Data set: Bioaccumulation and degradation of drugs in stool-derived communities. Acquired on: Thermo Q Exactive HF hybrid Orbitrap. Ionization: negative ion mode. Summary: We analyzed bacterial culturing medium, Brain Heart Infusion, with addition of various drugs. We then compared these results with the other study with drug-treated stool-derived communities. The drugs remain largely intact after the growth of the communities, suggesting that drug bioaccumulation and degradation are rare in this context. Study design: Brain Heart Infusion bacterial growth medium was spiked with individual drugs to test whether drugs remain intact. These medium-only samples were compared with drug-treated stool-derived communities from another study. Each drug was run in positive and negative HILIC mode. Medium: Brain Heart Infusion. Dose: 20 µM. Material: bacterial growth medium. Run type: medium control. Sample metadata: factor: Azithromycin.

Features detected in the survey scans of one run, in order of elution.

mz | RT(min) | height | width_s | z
199.001 | 2.94 | 2.8e5 | 2 | -
330.071 | 2.94 | 2.4e5 | 3 | -
406.076 | 2.94 | 2.0e5 | 3 | -
597.193 | 2.94 | 1.5e5 | 2 | -
274.105 | 2.94 | 1.2e6 | 3 | -
383.059 | 2.94 | 7.3e5 | 2 | -
433.158 | 2.94 | 6.6e5 | 2 | -
543.170 | 2.94 | 4.7e5 | 2 | -
423.163 | 2.94 | 4.3e5 | 5 | -
297.083 | 2.94 | 2.4e5 | 2 | -
248.078 | 2.94 | 1.9e5 | 3 | -
293.048 | 2.94 | 1.5e5 | 6 | -
309.132 | 2.95 | 1.5e6 | 2 | -
445.193 | 2.95 | 1.3e6 | 2 | -
246.073 | 2.95 | 1.2e6 | 2 | -
268.055 | 2.95 | 5.9e5 | 1 | -
444.247 | 2.95 | 5.7e5 | 3 | -
328.174 | 2.95 | 5.7e5 | 2 | -
362.121 | 2.95 | 4.9e5 | 3 | -
673.270 | 2.95 | 4.9e5 | 3 | 1
420.174 | 2.95 | 4.3e5 | 2 | -
673.318 | 2.95 | 3.2e5 | 2 | -
404.131 | 2.95 | 2.7e5 | 2 | -
293.099 | 2.95 | 2.6e5 | 3 | -
405.163 | 2.95 | 1.5e5 | 2 | -
188.067 | 2.96 | 1.4e6 | 2 | -
308.099 | 2.96 | 1.3e6 | 2 | 1
174.101 | 2.96 | 1.3e6 | 2 | -
259.105 | 2.96 | 1.1e6 | 2 | -
266.088 | 2.96 | 8.9e5 | 4 | 1
567.334 | 2.96 | 8.6e5 | 2 | -
156.077 | 2.96 | 8.5e5 | 2 | -
619.305 | 2.96 | 7.8e5 | 2 | -
180.148 | 2.96 | 6.4e5 | 2 | -
155.059 | 2.96 | 5.7e5 | 2 | -
93.045 | 2.96 | 3.7e5 | 3 | -
250.093 | 2.96 | 3.4e5 | 3 | -
387.152 | 2.96 | 3.3e5 | 3 | -
262.104 | 2.96 | 2.5e5 | 4 | -
110.071 | 2.96 | 2.5e5 | 2 | -
351.141 | 2.96 | 2.5e5 | 2 | -
307.115 | 2.96 | 2.4e5 | 2 | -
137.035 | 2.96 | 2.0e5 | 2 | -
386.241 | 2.96 | 1.5e5 | 5 | -
373.209 | 2.96 | 1.5e6 | 3 | 1
242.151 | 2.96 | 9.2e5 | 2 | -
292.115 | 2.96 | 8.4e5 | 2 | -
239.115 | 2.96 | 6.8e5 | 2 | -
280.104 | 2.96 | 6.5e5 | 3 | -
195.051 | 2.96 | 6.3e5 | 4 | -
289.115 | 2.96 | 5.1e5 | 2 | -
376.102 | 2.96 | 5.1e5 | 2 | -
472.205 | 2.96 | 4.4e5 | 3 | -
146.095 | 2.96 | 4.4e5 | 2 | -
358.210 | 2.96 | 4.3e5 | 2 | -
505.179 | 2.96 | 3.8e5 | 3 | -
340.163 | 2.96 | 3.6e5 | 3 | -
367.136 | 2.96 | 3.3e5 | 2 | -
317.110 | 2.96 | 3.0e5 | 5 | -
372.225 | 2.96 | 2.9e5 | 3 | -
430.231 | 2.96 | 2.9e5 | 3 | -
460.242 | 2.96 | 2.7e5 | 3 | -
531.279 | 2.96 | 2.3e5 | 3 | -
455.263 | 2.96 | 2.2e5 | 2 | -
173.745 | 2.96 | 2.0e5 | 2 | -
446.262 | 2.96 | 1.9e5 | 2 | -
432.174 | 2.96 | 1.8e5 | 2 | -
370.210 | 2.96 | 1.7e5 | 2 | -
105.018 | 2.96 | 1.7e5 | 3 | -
132.923 | 2.96 | 1.7e5 | 3 | -
416.215 | 2.96 | 1.7e5 | 4 | -
346.218 | 2.96 | 1.6e5 | 2 | -
108.056 | 2.96 | 1.6e5 | 2 | -
135.029 | 2.96 | 1.6e5 | 3 | -
132.003 | 2.96 | 1.5e5 | 3 | -
116.071 | 2.97 | 1.1e6 | 4 | 1
243.062 | 2.97 | 1.1e6 | 2 | 1
211.083 | 2.97 | 1.1e6 | 2 | 1
215.067 | 2.97 | 1.0e6 | 2 | -
171.041 | 2.97 | 9.5e5 | 2 | -
388.147 | 2.97 | 9.0e5 | 2 | -
287.173 | 2.97 | 8.5e5 | 2 | -
100.933 | 2.97 | 7.5e5 | 10 | -
290.099 | 2.97 | 6.8e5 | 3 | -
162.040 | 2.97 | 5.8e5 | 3 | -
119.034 | 2.97 | 5.6e5 | 3 | -
406.220 | 2.97 | 5.5e5 | 3 | 1
153.148 | 2.97 | 5.5e5 | 2 | -
189.051 | 2.97 | 5.2e5 | 3 | -
359.194 | 2.97 | 5.1e5 | 3 | -
320.110 | 2.97 | 4.7e5 | 3 | -
236.077 | 2.97 | 4.3e5 | 4 | -
492.294 | 2.97 | 3.8e5 | 2 | -
331.126 | 2.97 | 3.7e5 | 2 | -
248.089 | 2.97 | 3.3e5 | 2 | -
245.089 | 2.97 | 3.3e5 | 2 | -
420.235 | 2.97 | 2.9e5 | 2 | -
382.173 | 2.97 | 2.8e5 | 3 | -
391.147 | 2.97 | 2.8e5 | 3 | -
326.147 | 2.97 | 2.8e5 | 2 | -
296.136 | 2.97 | 2.7e5 | 2 | -
276.084 | 2.97 | 2.5e5 | 4 | -
305.018 | 2.97 | 2.5e5 | 2 | -
402.236 | 2.97 | 2.3e5 | 3 | -
444.174 | 2.97 | 2.2e5 | 2 | -
485.201 | 2.97 | 2.1e5 | 5 | -
432.246 | 2.97 | 1.9e5 | 2 | -
425.179 | 2.97 | 1.6e5 | 3 | -
367.174 | 2.97 | 1.6e5 | 2 | -
479.200 | 2.97 | 1.5e5 | 3 | -
204.051 | 2.97 | 1.5e5 | 3 | -
531.206 | 2.97 | 1.4e5 | 2 | -
349.137 | 2.97 | 1.3e5 | 2 | -
428.227 | 2.97 | 1.3e5 | 2 | -
283.105 | 2.98 | 1.5e6 | 2 | -
116.928 | 2.98 | 9.5e5 | 11 | -
460.224 | 2.98 | 6.4e5 | 2 | 1
497.102 | 2.98 | 5.7e5 | 2 | -
337.125 | 2.98 | 5.6e5 | 3 | -
361.137 | 2.98 | 4.3e5 | 3 | -
317.183 | 2.98 | 3.3e5 | 3 | -
365.120 | 2.98 | 3.0e5 | 3 | -
357.104 | 2.98 | 3.0e5 | 3 | -
395.131 | 2.98 | 2.4e5 | 3 | -
318.094 | 2.98 | 2.4e5 | 3 | -
318.167 | 2.98 | 1.9e5 | 2 | -
814.794 | 2.98 | 1.7e5 | 3 | 2
418.158 | 2.98 | 1.7e5 | 4 | -
501.268 | 2.98 | 1.5e5 | 3 | -
377.132 | 2.98 | 1.4e5 | 4 | -
295.086 | 2.98 | 1.4e5 | 3 | -
85.028 | 2.98 | 1.3e5 | 17 | -
491.163 | 2.98 | 1.0e6 | 3 | 1
348.105 | 2.98 | 6.7e5 | 3 | 1
316.115 | 2.98 | 3.2e5 | 3 | -
390.116 | 2.98 | 1.7e5 | 2 | -
314.055 | 2.98 | 1.6e5 | 2 | -
403.147 | 2.98 | 1.5e5 | 2 | -
282.121 | 2.99 | 1.1e6 | 3 | 1
245.125 | 2.99 | 8.9e5 | 2 | 1
190.970 | 2.99 | 7.1e5 | 5 | -
229.046 | 2.99 | 3.9e5 | 3 | -
519.158 | 2.99 | 3.7e5 | 2 | -
462.184 | 2.99 | 3.2e5 | 3 | -
242.078 | 2.99 | 2.5e5 | 3 | -
306.094 | 2.99 | 1.6e5 | 2 | -
312.131 | 2.99 | 1.6e5 | 3 | -
294.083 | 3.00 | 1.1e6 | 3 | -
274.152 | 3.00 | 6.6e5 | 2 | 1
345.178 | 3.00 | 4.6e5 | 3 | -
532.238 | 3.00 | 3.6e5 | 3 | 1
490.179 | 3.00 | 2.3e5 | 3 | -
681.178 | 3.00 | 1.8e5 | 2 | -
540.172 | 3.00 | 1.7e5 | 2 | -
520.750 | 3.00 | 1.3e5 | 2 | 2
201.051 | 3.01 | 6.7e5 | 2 | -
317.147 | 3.01 | 5.0e5 | 3 | -
404.143 | 3.01 | 3.6e5 | 3 | 1
217.119 | 3.01 | 3.5e5 | 5 | -
224.067 | 3.01 | 3.3e5 | 3 | -
374.132 | 3.01 | 3.3e5 | 4 | 1
191.009 | 3.01 | 2.9e5 | 10 | -
660.809 | 3.01 | 2.3e5 | 4 | 2
610.060 | 3.01 | 2.0e5 | 2 | -
704.239 | 3.01 | 1.5e5 | 2 | -
538.706 | 3.01 | 1.4e5 | 2 | 2
302.147 | 3.01 | 8.7e5 | 2 | 1
191.067 | 3.01 | 8.5e5 | 2 | -
230.126 | 3.01 | 7.5e5 | 3 | 1
268.105 | 3.01 | 4.1e5 | 3 | -
191.029 | 3.01 | 3.1e5 | 8 | -
361.045 | 3.01 | 2.6e5 | 2 | -
161.093 | 3.01 | 2.4e5 | 3 | -
304.526 | 3.01 | 2.3e5 | 3 | -
414.284 | 3.01 | 2.0e5 | 3 | -
386.277 | 3.01 | 1.9e5 | 4 | 1
336.042 | 3.01 | 1.6e5 | 2 | -
473.092 | 3.01 | 1.4e5 | 3 | -
224.023 | 3.01 | 1.3e5 | 3 | -
335.157 | 3.02 | 7.4e5 | 3 | 1
269.089 | 3.02 | 7.0e5 | 3 | 1
324.529 | 3.02 | 6.0e5 | 2 | -
303.167 | 3.02 | 2.9e5 | 3 | -
652.344 | 3.02 | 2.6e5 | 3 | 1
521.739 | 3.02 | 2.5e5 | 3 | 2
359.169 | 3.02 | 2.2e5 | 3 | -
228.063 | 3.02 | 1.6e5 | 3 | -
513.124 | 3.02 | 1.6e5 | 3 | -
487.211 | 3.02 | 1.5e5 | 3 | 2
477.148 | 3.02 | 1.4e5 | 3 | -
301.163 | 3.03 | 7.1e5 | 2 | 1
260.137 | 3.03 | 6.2e5 | 2 | -
273.157 | 3.03 | 5.6e5 | 3 | 1
203.103 | 3.03 | 3.7e5 | 3 | -
650.066 | 3.03 | 1.5e5 | 2 | -
616.296 | 3.03 | 1.4e5 | 2 | -
288.131 | 3.03 | 5.0e5 | 2 | -
395.241 | 3.03 | 4.2e5 | 3 | 1
184.001 | 3.03 | 3.0e5 | 2 | -
287.148 | 3.03 | 2.8e5 | 3 | -
620.217 | 3.03 | 1.9e5 | 2 | -
569.684 | 3.03 | 1.7e5 | 3 | 2
370.137 | 3.03 | 1.5e5 | 3 | -
403.183 | 3.03 | 1.4e5 | 3 | -
533.106 | 3.03 | 1.4e5 | 2 | -
307.151 | 3.04 | 1.4e6 | 4 | 1
259.141 | 3.04 | 1.1e6 | 2 | 1
402.199 | 3.04 | 9.4e5 | 2 | -
333.059 | 3.04 | 7.3e5 | 2 | -
515.320 | 3.04 | 5.2e5 | 2 | 1
361.173 | 3.04 | 3.9e5 | 2 | 1
589.280 | 3.04 | 3.8e5 | 3 | 2
333.178 | 3.04 | 1.7e5 | 2 | -
405.127 | 3.04 | 1.6e5 | 6 | -
289.152 | 3.04 | 1.6e5 | 2 | -
352.108 | 3.04 | 1.5e5 | 3 | -
854.778 | 3.04 | 1.5e5 | 2 | 2
191.006 | 3.04 | 1.4e5 | 4 | -
242.115 | 3.04 | 1.4e5 | 3 | -
354.061 | 3.04 | 1.3e5 | 2 | -
621.201 | 3.05 | 6.2e5 | 2 | 1
389.168 | 3.05 | 2.6e5 | 2 | -
360.189 | 3.05 | 2.2e5 | 2 | -
564.180 | 3.05 | 1.8e5 | 3 | -
304.034 | 3.05 | 1.3e5 | 2 | -
549.181 | 3.06 | 5.1e5 | 2 | 1
578.689 | 3.06 | 4.5e5 | 4 | 2
324.037 | 3.06 | 3.0e5 | 2 | -
388.184 | 3.06 | 2.8e5 | 2 | -
492.159 | 3.06 | 2.0e5 | 3 | -
606.075 | 3.06 | 1.8e5 | 2 | -
338.067 | 3.06 | 1.7e5 | 2 | -
458.078 | 3.06 | 1.3e5 | 2 | -
347.157 | 3.06 | 4.7e5 | 2 | 1
344.040 | 3.06 | 3.2e5 | 3 | 2
98.955 | 3.06 | 2.7e5 | 1 | -
375.152 | 3.06 | 1.9e5 | 2 | -
113.936 | 3.07 | 9.0e5 | 2 | -
210.904 | 3.08 | 1.0e6 | 2 | -
115.920 | 3.08 | 6.7e5 | 11 | -
291.794 | 3.08 | 2.1e5 | 2 | -
79.956 | 3.08 | 2.0e5 | 2 | -
195.859 | 3.08 | 1.9e5 | 2 | -
99.925 | 3.08 | 1.4e5 | 3 | -
196.923 | 3.08 | 1.3e6 | 2 | -
158.978 | 3.08 | 1.1e6 | 4 | 1
288.987 | 3.08 | 4.7e5 | 2 | -
97.959 | 3.08 | 3.5e5 | 2 | -
216.909 | 3.08 | 3.1e5 | 2 | -
196.885 | 3.08 | 2.8e5 | 2 | -
196.931 | 3.08 | 2.3e5 | 2 | -
195.926 | 3.08 | 2.0e5 | 1 | -
174.937 | 3.08 | 1.4e5 | 2 | -
111.008 | 3.09 | 1.3e6 | 2 | -
116.071 | 3.09 | 1.3e6 | 14 | -
282.157 | 3.09 | 5.7e5 | 4 | 1
89.024 | 3.09 | 5.1e5 | 5 | -
421.076 | 3.09 | 4.4e5 | 2 | 1
356.990 | 3.09 | 3.7e5 | 2 | -
164.934 | 3.09 | 1.4e5 | 2 | -
259.023 | 3.10 | 6.2e5 | 3 | -
350.103 | 3.10 | 5.9e5 | 2 | 1
133.013 | 3.10 | 5.4e5 | 2 | -
301.199 | 3.10 | 2.9e5 | 3 | -
458.031 | 3.10 | 1.6e5 | 2 | -
273.193 | 3.10 | 4.2e5 | 3 | 1
618.673 | 3.10 | 3.1e5 | 2 | 2
457.539 | 3.12 | 2.1e5 | 2 | -
530.295 | 3.12 | 2.0e5 | 3 | 1
112.936 | 3.12 | 9.7e5 | 2 | -
477.541 | 3.13 | 2.6e5 | 2 | 2
457.047 | 3.13 | 1.3e5 | 2 | -
116.928 | 3.13 | 7.1e5 | 2 | -
111.008 | 3.14 | 1.2e6 | 3 | -
477.050 | 3.14 | 3.4e5 | 2 | 1
497.053 | 3.15 | 2.0e5 | 2 | -
133.013 | 3.16 | 5.5e5 | 6 | 1
191.011 | 3.16 | 2.4e5 | 7 | -
111.008 | 3.16 | 1.4e6 | 2 | -
116.928 | 3.16 | 7.6e5 | 1 | -
87.008 | 3.16 | 3.4e5 | 3 | -
191.030 | 3.16 | 2.9e5 | 10 | -
191.032 | 3.16 | 1.6e5 | 8 | -
191.068 | 3.17 | 6.9e5 | 7 | -
496.562 | 3.17 | 1.4e5 | 2 | 1
113.006 | 3.17 | 1.3e5 | 3 | -
68.995 | 3.17 | 6.6e5 | 3 | -
191.035 | 3.17 | 1.4e5 | 3 | -
146.938 | 3.18 | 6.9e5 | 5 | -
87.008 | 3.18 | 3.2e5 | 1 | -
190.970 | 3.19 | 6.6e5 | 3 | 1
61.987 | 3.19 | 3.0e5 | 8 | -
190.973 | 3.19 | 6.2e5 | 3 | 1
630.063 | 3.19 | 1.3e5 | 2 | 2
87.008 | 3.20 | 3.1e5 | 1 | -
89.024 | 3.20 | 5.0e5 | 3 | -
116.928 | 3.21 | 9.5e5 | 3 | -
102.948 | 3.21 | 1.5e5 | 9 | -
78.958 | 3.21 | 1.4e5 | 22 | -
191.066 | 3.23 | 4.6e5 | 3 | -
187.941 | 3.23 | 2.7e5 | 20 | -
116.928 | 3.25 | 1.1e6 | 1 | -
87.008 | 3.25 | 2.5e5 | 4 | -
232.931 | 3.25 | 1.4e5 | 20 | -
231.932 | 3.26 | 1.4e6 | 23 | -
116.071 | 3.26 | 1.2e6 | 3 | -
61.987 | 3.27 | 5.2e5 | 6 | -
96.969 | 3.27 | 1.5e6 | 2 | -
68.995 | 3.27 | 7.4e5 | 7 | -
191.066 | 3.28 | 3.8e5 | 2 | -
191.069 | 3.29 | 3.2e5 | 3 | -
96.969 | 3.30 | 1.4e6 | 5 | -
116.928 | 3.30 | 1.2e6 | 5 | -
89.024 | 3.30 | 5.5e5 | 8 | -
118.050 | 3.30 | 5.4e5 | 6 | -
293.049 | 3.30 | 1.4e5 | 16 | -
190.972 | 3.32 | 3.1e5 | 6 | 1
88.040 | 3.32 | 2.7e5 | 4 | -
289.937 | 3.33 | 2.1e5 | 21 | -
116.928 | 3.35 | 1.3e6 | 2 | -
242.943 | 3.35 | 1.3e5 | 21 | -
89.024 | 3.36 | 6.0e5 | 4 | -
116.928 | 3.38 | 1.4e6 | 1 | -
180.973 | 3.39 | 3.3e5 | 19 | -
61.987 | 3.39 | 7.5e5 | 9 | -
118.050 | 3.39 | 5.5e5 | 2 | -
190.969 | 3.41 | 2.2e5 | 5 | -
89.024 | 3.44 | 5.8e5 | 2 | -
100.933 | 3.45 | 7.8e5 | 4 | -
191.066 | 3.45 | 2.3e5 | 7 | -
68.995 | 3.45 | 1.0e6 | 9 | -
273.942 | 3.46 | 1.9e5 | 26 | 1
118.050 | 3.46 | 4.7e5 | 7 | -
96.969 | 3.47 | 1.4e6 | 2 | -
190.974 | 3.47 | 1.4e5 | 3 | -
112.964 | 3.47 | 1.3e5 | 2 | -
113.006 | 3.47 | 1.9e5 | 7 | -
88.040 | 3.48 | 2.9e5 | 8 | -
113.988 | 3.50 | 1.9e5 | 29 | -
144.923 | 3.52 | 1.0e6 | 5 | -
173.926 | 3.52 | 5.0e5 | 40 | -
112.962 | 3.52 | 1.9e5 | 6 | -
129.936 | 3.53 | 1.7e5 | 35 | -
96.969 | 3.54 | 1.3e6 | 3 | -
68.995 | 3.55 | 8.7e5 | 3 | -
61.987 | 3.55 | 8.4e5 | 9 | -
111.008 | 3.55 | 2.8e5 | 2 | -
171.910 | 3.55 | 4.1e5 | 20 | -
144.923 | 3.57 | 1.1e6 | 8 | -
118.050 | 3.57 | 4.3e5 | 4 | -
196.894 | 3.57 | 3.4e5 | 38 | -
114.933 | 3.58 | 1.8e5 | 23 | -
134.894 | 3.59 | 5.3e5 | 12 | -
111.008 | 3.59 | 2.4e5 | 3 | -
118.050 | 3.60 | 5.0e5 | 2 | -
117.928 | 3.63 | 4.1e5 | 23 | -
164.956 | 3.63 | 3.3e5 | 35 | -
111.008 | 3.63 | 2.4e5 | 4 | -
113.988 | 3.63 | 2.1e5 | 13 | -
61.987 | 3.64 | 8.1e5 | 3 | -
112.963 | 3.65 | 1.9e5 | 7 | -
118.050 | 3.65 | 5.0e5 | 3 | -
61.987 | 3.67 | 8.3e5 | 2 | -
144.923 | 3.68 | 7.9e5 | 4 | -
61.987 | 3.69 | 8.1e5 | 1 | -
134.894 | 3.69 | 3.4e5 | 2 | -
129.975 | 3.69 | 1.6e5 | 14 | -
113.007 | 3.70 | 1.7e5 | 3 | -
111.008 | 3.71 | 1.9e5 | 4 | -
96.969 | 3.72 | 1.1e6 | 2 | -
181.947 | 3.72 | 1.4e5 | 18 | -
119.946 | 3.72 | 1.4e5 | 16 | -
61.987 | 3.72 | 9.3e5 | 2 | -
128.035 | 3.74 | 1.4e6 | 1 | -
100.933 | 3.74 | 1.0e6 | 1 | -
144.923 | 3.74 | 7.1e5 | 2 | -
248.960 | 3.74 | 2.2e5 | 16 | -
197.963 | 3.75 | 5.7e5 | 21 | -
299.919 | 3.76 | 2.0e5 | 27 | -
146.965 | 3.76 | 7.0e5 | 21 | -
115.920 | 3.77 | 1.2e6 | 3 | -
144.923 | 3.77 | 7.2e5 | 2 | -
128.035 | 3.77 | 1.4e6 | 1 | -
111.008 | 3.79 | 1.7e5 | 2 | -
100.933 | 3.79 | 1.2e6 | 2 | -
102.956 | 3.79 | 1.4e5 | 16 | -
